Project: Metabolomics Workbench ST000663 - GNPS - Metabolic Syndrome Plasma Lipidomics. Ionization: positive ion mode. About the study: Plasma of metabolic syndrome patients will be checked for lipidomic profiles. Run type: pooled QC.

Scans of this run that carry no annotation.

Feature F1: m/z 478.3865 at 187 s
#,m/z,intensidade
1,88.1136,1.000
2,478.3828,0.630
3,461.2765,0.175
4,401.2297,0.131
5,319.9728,0.117
6,315.9362,0.116
7,373.9388,0.063
8,131.0530,0.037
9,355.0588,0.031

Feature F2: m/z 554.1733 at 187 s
#,m/z,intensidade
1,371.1006,1.000
2,355.0694,0.767
3,223.0634,0.314
4,281.0508,0.259
5,266.9978,0.165
6,554.1762,0.133
7,207.0295,0.080
8,537.1452,0.075
9,285.0104,0.069
10,297.0796,0.064
11,519.1304,0.052
12,225.0449,0.040
13,341.0179,0.039
14,355.0984,0.037

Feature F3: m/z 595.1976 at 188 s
#,m/z,intensidade
1,59.0644,1.000
2,428.9060,0.630
3,256.9638,0.163

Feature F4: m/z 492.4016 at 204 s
#,m/z,intensidade
1,102.1280,1.000
2,475.2937,0.994
3,363.1712,0.960
4,419.2315,0.742
5,307.1091,0.459
6,492.4026,0.430
7,251.0486,0.322
8,411.0928,0.111
9,432.2582,0.085
10,429.9666,0.085
11,325.2147,0.078
12,475.1718,0.050
13,100.1093,0.041
14,475.3503,0.040

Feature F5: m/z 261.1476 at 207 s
#,m/z,intensidade
1,98.9755,1.000
2,158.9945,0.327
3,99.9785,0.259
4,140.0012,0.230
5,159.0335,0.217
6,141.0030,0.212
7,201.0249,0.182
8,160.0004,0.165
9,141.0386,0.130
10,160.0370,0.126
11,158.0118,0.107
12,203.0791,0.083
13,116.9884,0.074
14,116.9986,0.067

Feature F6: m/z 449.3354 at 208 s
#,m/z,intensidade
1,449.3323,1.000
2,59.0627,0.998
3,256.9631,0.126
4,344.9294,0.066
5,212.9734,0.065
6,389.0635,0.056
7,302.9967,0.050
8,282.9424,0.048
9,300.9526,0.037
10,238.9496,0.036
11,362.9566,0.027
12,345.0028,0.026
13,300.8877,0.025
14,284.9352,0.024

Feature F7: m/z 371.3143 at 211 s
#,m/z,intensidade
1,129.0533,1.000
2,371.3193,0.747
3,147.0658,0.617
4,111.0443,0.551
5,268.9806,0.482
6,101.0614,0.444
7,355.0801,0.370
8,268.2636,0.321
9,266.9962,0.294
10,241.1801,0.203
11,335.2257,0.180
12,71.0894,0.165
13,59.0630,0.126
14,83.0586,0.119

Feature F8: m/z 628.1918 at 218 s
#,m/z,intensidade
1,355.0686,1.000
2,371.0989,0.984
3,628.1932,0.654
4,445.1235,0.261
5,429.0917,0.197
6,223.0623,0.185
7,281.0489,0.178
8,266.9969,0.177
9,341.0159,0.176
10,297.0870,0.099
11,268.9761,0.080
12,593.1642,0.075
13,241.0706,0.062
14,299.0675,0.061

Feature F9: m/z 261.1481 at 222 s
#,m/z,intensidade
1,98.9757,1.000
2,158.9965,0.281
3,99.9790,0.257
4,140.0010,0.219
5,160.0008,0.172
6,159.0334,0.153
7,141.0043,0.142
8,141.0390,0.100
9,201.0223,0.093
10,160.0352,0.083
11,201.0620,0.076
12,220.0580,0.055
13,116.9861,0.049
14,158.0113,0.047

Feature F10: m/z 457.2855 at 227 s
#,m/z,intensidade
1,397.2899,1.000
2,457.2888,0.364
3,323.2309,0.327
4,285.1678,0.292
5,415.3048,0.264
6,173.0413,0.205
7,350.9561,0.130
8,155.0284,0.115
9,423.2397,0.095
10,337.2024,0.074
11,334.8971,0.063
12,415.3216,0.047
13,378.9162,0.045
14,303.1708,0.040

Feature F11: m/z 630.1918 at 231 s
#,m/z,intensidade
1,373.0953,1.000
2,357.0645,0.759
3,355.0726,0.740
4,463.8197,0.577
5,447.1198,0.510
6,371.0983,0.464
7,372.0970,0.448
8,223.0624,0.440
9,343.0195,0.314
10,359.0186,0.271
11,356.0645,0.270
12,267.0041,0.262
13,465.9086,0.231
14,341.0165,0.231

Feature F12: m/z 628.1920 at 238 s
#,m/z,intensidade
1,371.0999,1.000
2,355.0687,0.918
3,628.1922,0.501
4,445.1180,0.277
5,223.0629,0.228
6,281.0504,0.174
7,341.0171,0.161
8,429.0860,0.156
9,266.9980,0.148
10,297.0819,0.082
11,593.1544,0.066
12,285.0094,0.047
13,611.1649,0.044
14,207.0317,0.041

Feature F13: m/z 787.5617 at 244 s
#,m/z,intensidade
1,397.2899,1.000
2,184.0716,0.364
3,415.2991,0.324
4,285.1636,0.106
5,173.0409,0.059
6,185.0756,0.044

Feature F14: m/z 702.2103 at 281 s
#,m/z,intensidade
1,702.2091,1.000
2,355.0687,0.620
3,371.1000,0.551
4,445.1196,0.372
5,429.0870,0.368
6,341.0153,0.200
7,281.0500,0.142
8,297.0788,0.108
9,266.9968,0.077
10,359.0348,0.076
11,223.0630,0.070
12,315.0957,0.039
13,667.1781,0.029
14,519.1421,0.025

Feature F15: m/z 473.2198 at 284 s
#,m/z,intensidade
1,417.1570,1.000
2,473.2162,0.375
3,413.2620,0.189
4,147.0193,0.116
5,361.0949,0.092
6,305.0373,0.075
7,229.0037,0.069
8,165.0305,0.062
9,147.1149,0.062
10,225.0695,0.042
11,350.9183,0.040
12,210.9893,0.039
13,335.1721,0.035
14,412.9428,0.033

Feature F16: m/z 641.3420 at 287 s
#,m/z,intensidade
1,624.3171,1.000
2,641.3446,0.167
3,568.2548,0.155
4,512.1904,0.142
5,623.3135,0.141
6,511.1884,0.110
7,567.2467,0.043
8,510.1792,0.037
9,454.1206,0.024
10,280.1190,0.021

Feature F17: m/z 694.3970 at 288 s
#,m/z,intensidade
1,694.3948,1.000
2,579.5343,0.241
3,621.3036,0.094
4,74.0993,0.089
5,509.1731,0.033
6,574.2687,0.007

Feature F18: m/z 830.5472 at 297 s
#,m/z,intensidade
1,830.5474,1.000
2,184.0734,0.229
3,685.4664,0.157
4,645.4331,0.091
5,561.3441,0.067
6,674.4421,0.020
7,673.4447,0.012

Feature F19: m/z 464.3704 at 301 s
#,m/z,intensidade
1,74.0988,1.000
2,447.1142,0.449
3,464.3648,0.343
4,464.3740,0.330
5,431.0810,0.245
6,429.3722,0.244
7,343.0238,0.218
8,447.3667,0.200
9,429.3839,0.196
10,429.0832,0.183
11,149.0445,0.173
12,225.0380,0.141
13,207.0321,0.136
14,88.1128,0.133

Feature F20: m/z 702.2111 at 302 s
#,m/z,intensidade
1,702.2045,1.000
2,371.0987,0.658
3,355.0717,0.601
4,445.1190,0.371
5,341.0157,0.226
6,266.9971,0.208
7,297.0820,0.176
8,429.0969,0.169
9,223.0614,0.168
10,429.0749,0.153
11,281.0497,0.141
12,359.0307,0.130
13,429.0880,0.121
14,207.0301,0.117

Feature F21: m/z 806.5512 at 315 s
#,m/z,intensidade
1,806.5507,1.000
2,184.0729,0.210
3,661.4648,0.209
4,650.4306,0.061
5,537.3380,0.057
6,621.4338,0.044
7,550.3472,0.041
8,222.0878,0.024
9,606.4085,0.022
10,341.1223,0.021
11,690.4610,0.021
12,354.1297,0.018
13,706.4595,0.012
14,649.4257,0.012

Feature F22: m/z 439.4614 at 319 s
#,m/z,intensidade
1,88.1132,1.000
2,214.9543,0.763
3,422.3563,0.636
4,352.3522,0.605
5,239.1522,0.383
6,133.0852,0.350
7,240.1506,0.345
8,256.9596,0.258
9,275.0081,0.247
10,439.4569,0.234
11,258.9352,0.159
12,150.0211,0.121
13,149.0254,0.121
14,89.0620,0.082

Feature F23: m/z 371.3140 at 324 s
#,m/z,intensidade
1,59.0628,1.000
2,268.9778,0.794
3,129.0605,0.573
4,261.2217,0.391
5,162.9312,0.386
6,241.1977,0.282
7,311.0655,0.213
8,220.1381,0.180
9,111.0393,0.128
10,101.0574,0.122
11,266.9866,0.099

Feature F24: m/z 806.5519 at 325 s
#,m/z,intensidade
1,806.5502,1.000
2,661.4631,0.271
3,184.0729,0.259
4,621.4366,0.069
5,537.3409,0.067
6,650.4390,0.066
7,550.3416,0.049
8,606.4100,0.039
9,660.4578,0.027
10,706.4556,0.027
11,341.1200,0.027
12,222.0882,0.027
13,690.4735,0.026
14,354.1292,0.023

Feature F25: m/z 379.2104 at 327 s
#,m/z,intensidade
1,214.9543,1.000
2,232.9663,0.285
3,256.9660,0.272
4,149.0239,0.178
5,256.9964,0.163
6,258.9581,0.133
7,319.0038,0.104
8,337.0081,0.080
9,172.9429,0.077
10,296.9480,0.075
11,230.8988,0.066
12,223.8264,0.044
13,57.0723,0.037
14,258.9402,0.023

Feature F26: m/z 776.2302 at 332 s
#,m/z,intensidade
1,776.2286,1.000
2,371.0992,0.449
3,355.0681,0.441
4,445.1171,0.268
5,429.0857,0.239
6,741.1923,0.164
7,281.0503,0.158
8,503.1043,0.151
9,341.0166,0.142
10,223.0622,0.063
11,297.0803,0.060
12,519.1340,0.056
13,266.9986,0.054
14,299.0611,0.043

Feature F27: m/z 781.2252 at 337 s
#,m/z,intensidade
1,184.0728,1.000
2,358.0687,0.429
3,374.1010,0.399
4,357.0682,0.394
5,746.1873,0.387
6,373.1022,0.383
7,359.0680,0.368
8,432.0828,0.337
9,372.1046,0.285
10,448.1221,0.274
11,392.1087,0.249
12,376.0938,0.208
13,507.1021,0.173
14,447.1182,0.154

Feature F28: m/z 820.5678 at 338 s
#,m/z,intensidade
1,820.5635,1.000
2,184.0735,0.149
3,59.0643,0.133
4,675.4714,0.122
5,675.4929,0.069
6,635.4521,0.049
7,429.2451,0.041
8,664.4512,0.032
9,758.4933,0.031
10,323.0760,0.030
11,703.4770,0.030
12,371.1004,0.027
13,520.2810,0.026
14,704.4841,0.022

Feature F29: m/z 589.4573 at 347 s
#,m/z,intensidade
1,589.4622,1.000
2,59.0631,0.109
3,470.3623,0.065
4,429.3690,0.025
5,401.1935,0.024
6,59.0857,0.009

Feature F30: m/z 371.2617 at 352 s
#,m/z,intensidade
1,371.2639,1.000
2,362.2626,0.390
3,162.9455,0.263
4,264.2712,0.134
5,180.9549,0.123
6,239.1448,0.099
7,266.1457,0.090
8,129.0571,0.083
9,268.2550,0.083
10,354.3604,0.069
11,353.2621,0.069
12,59.0621,0.056
13,240.0246,0.043
14,111.0438,0.039

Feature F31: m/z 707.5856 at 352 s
#,m/z,intensidade
1,707.5839,1.000
2,184.0715,0.814
3,186.0779,0.365
4,185.0739,0.264
5,705.5819,0.196
6,704.5906,0.147
7,187.0795,0.114
8,704.5588,0.098
9,650.5051,0.094
10,86.1012,0.017

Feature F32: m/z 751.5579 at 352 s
#,m/z,intensidade
1,751.5646,1.000
2,184.0714,0.264
3,692.4847,0.086
4,185.0749,0.066
5,666.4962,0.063
6,666.4672,0.063

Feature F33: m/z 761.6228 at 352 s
#,m/z,intensidade
1,703.5696,1.000
2,184.0719,0.368

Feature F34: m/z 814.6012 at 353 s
#,m/z,intensidade
1,756.5507,1.000
2,814.6004,0.274
3,184.0722,0.145

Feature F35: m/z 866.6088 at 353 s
#,m/z,intensidade
1,808.5638,1.000
2,184.0687,0.301
3,808.5967,0.291
4,762.5262,0.075

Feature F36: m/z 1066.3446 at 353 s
#,m/z,intensidade
1,1066.3513,1.000
2,703.5742,0.920
3,725.5460,0.850
4,704.5818,0.377
5,726.5708,0.313
6,184.0762,0.167
7,723.5185,0.035

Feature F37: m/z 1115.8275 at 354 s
#,m/z,intensidade
1,725.5461,1.000
2,1115.8223,0.570
3,725.3970,0.051
4,666.4816,0.024

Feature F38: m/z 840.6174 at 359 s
#,m/z,intensidade
1,782.5638,1.000
2,840.6133,0.196
3,184.0729,0.109

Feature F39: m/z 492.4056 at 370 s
#,m/z,intensidade
1,102.1279,1.000
2,475.2944,0.810
3,419.2318,0.392
4,363.1721,0.356
5,307.1112,0.208
6,251.0417,0.166
7,60.0841,0.035
8,88.1150,0.034
9,100.1131,0.033
10,411.0895,0.029
11,399.0547,0.028
12,393.3129,0.028
13,457.2321,0.020

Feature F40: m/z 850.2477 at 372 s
#,m/z,intensidade
1,850.2463,1.000
2,355.0683,0.502
3,371.0998,0.385
4,445.1172,0.241
5,429.0866,0.199
6,815.2087,0.185
7,341.0171,0.112
8,281.0496,0.106
9,503.1052,0.076
10,297.0809,0.046
11,266.9972,0.046
12,519.1353,0.039
13,223.0621,0.038
14,577.1245,0.033

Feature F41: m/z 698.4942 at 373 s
#,m/z,intensidade
1,681.4711,1.000
2,698.4955,0.415
3,119.0849,0.141
4,295.0967,0.023

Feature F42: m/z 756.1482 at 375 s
#,m/z,intensidade
1,184.0717,1.000
2,735.5784,0.198
3,124.9995,0.118

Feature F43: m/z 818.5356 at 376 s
#,m/z,intensidade
1,760.5706,1.000
2,759.5695,0.333
3,818.5364,0.210
4,780.5513,0.195
5,184.0723,0.151
6,597.4900,0.060
7,778.0477,0.040
8,758.5662,0.032
9,575.5016,0.031
10,598.4971,0.025
11,185.0727,0.024
12,186.0778,0.020

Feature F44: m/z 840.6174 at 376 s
#,m/z,intensidade
1,782.5620,1.000
2,840.6107,0.185
3,184.0732,0.129
4,502.3257,0.039
5,669.4149,0.028
6,657.4120,0.023
7,780.5455,0.020

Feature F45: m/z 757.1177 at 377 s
#,m/z,intensidade
1,184.0731,1.000
2,575.4999,0.444
3,628.9252,0.093

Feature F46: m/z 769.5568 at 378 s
#,m/z,intensidade
1,758.5660,1.000
2,769.5645,0.232
3,184.0725,0.202
4,721.4692,0.128
5,597.4839,0.113
6,760.5738,0.107
7,580.5323,0.083
8,761.5734,0.072
9,502.3289,0.071
10,759.5671,0.067
11,478.3252,0.048
12,575.5147,0.037
13,185.0760,0.026
14,762.5903,0.025

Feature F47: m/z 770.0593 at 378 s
#,m/z,intensidade
1,758.5668,1.000
2,759.5698,0.623
3,184.0729,0.290
4,770.0577,0.182
5,721.4733,0.156
6,597.4826,0.130
7,722.4861,0.103
8,502.3253,0.088
9,598.4857,0.060
10,761.5704,0.038
11,478.3294,0.037
12,575.5059,0.035
13,764.5633,0.030
14,580.5406,0.030

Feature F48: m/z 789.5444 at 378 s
#,m/z,intensidade
1,789.5408,1.000
2,478.3266,0.089
3,526.3258,0.073
4,184.0704,0.065
5,502.3318,0.044
6,575.5168,0.038
7,478.2590,0.035
8,761.4299,0.033
9,761.4520,0.033
10,661.4079,0.031
11,604.5247,0.015

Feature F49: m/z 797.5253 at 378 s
#,m/z,intensidade
1,797.5267,1.000
2,738.4601,0.302
3,737.4470,0.066
4,184.0757,0.055
5,780.5449,0.030
6,614.4607,0.027
7,526.3397,0.012

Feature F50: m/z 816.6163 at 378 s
#,m/z,intensidade
1,758.5651,1.000
2,816.6173,0.156
3,184.0729,0.118

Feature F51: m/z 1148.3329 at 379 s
#,m/z,intensidade
1,780.5466,1.000
2,758.5633,0.812
3,1148.3302,0.687
4,721.4700,0.099
5,184.0721,0.051
6,597.4874,0.042
7,759.5534,0.037
8,502.3224,0.022

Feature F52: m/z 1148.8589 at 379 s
#,m/z,intensidade
1,758.5656,1.000
2,780.5493,0.480
3,781.5551,0.222
4,759.5699,0.128
5,184.0738,0.042
6,721.4758,0.037

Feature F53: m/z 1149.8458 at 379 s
#,m/z,intensidade
1,759.5712,1.000
2,758.5650,0.958
3,1149.8381,0.902
4,781.5529,0.487
5,782.5568,0.426
6,780.5466,0.332
7,184.0755,0.119
8,783.5587,0.089
9,760.5787,0.072
10,761.5805,0.071
11,783.5969,0.064
12,721.4670,0.046
13,722.4727,0.044
14,502.3233,0.042

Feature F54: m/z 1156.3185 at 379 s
#,m/z,intensidade
1,1156.3186,1.000
2,759.5717,0.280
3,760.5690,0.200
4,758.5664,0.192
5,761.5746,0.053
6,184.0742,0.023
7,777.5348,0.021
8,1152.5776,0.012
9,796.5326,0.010
10,1076.7300,0.009
11,1052.7765,0.007
12,502.3255,0.006
13,478.3331,0.006
14,758.6304,0.006

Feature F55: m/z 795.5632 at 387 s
#,m/z,intensidade
1,795.5710,1.000
2,784.5804,0.786
3,579.5293,0.300
4,184.0723,0.238
5,747.4879,0.110
6,623.4999,0.074
7,782.5529,0.052
8,785.5758,0.049
9,413.2649,0.045
10,502.3210,0.043
11,781.5554,0.042
12,778.5635,0.041
13,612.5083,0.039
14,780.5571,0.039

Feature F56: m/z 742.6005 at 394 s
#,m/z,intensidade
1,601.5154,1.000
2,184.0730,0.945
3,502.3244,0.038
4,740.1991,0.025

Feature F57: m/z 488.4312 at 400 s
#,m/z,intensidade
1,430.3761,1.000
2,488.4304,0.162
3,165.0917,0.077
4,471.3261,0.064
5,59.0627,0.049
6,164.0834,0.042
7,205.1283,0.031

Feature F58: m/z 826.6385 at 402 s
#,m/z,intensidade
1,768.5817,1.000
2,766.5848,0.505
3,826.6374,0.163
4,184.0719,0.124
5,577.5151,0.043
6,767.5817,0.024

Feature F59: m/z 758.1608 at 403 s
#,m/z,intensidade
1,184.0731,1.000
2,755.1766,0.038
3,755.6092,0.028
4,125.0003,0.025
5,86.0963,0.023

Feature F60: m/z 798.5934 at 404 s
#,m/z,intensidade
1,798.5855,1.000
2,184.0727,0.129
3,391.2827,0.123
4,739.4634,0.081
5,149.0233,0.023
6,738.4633,0.017
7,279.1594,0.014
8,782.5555,0.009
9,577.5204,0.007
10,261.1468,0.006
11,762.4561,0.006
12,167.0329,0.006
13,162.9574,0.005
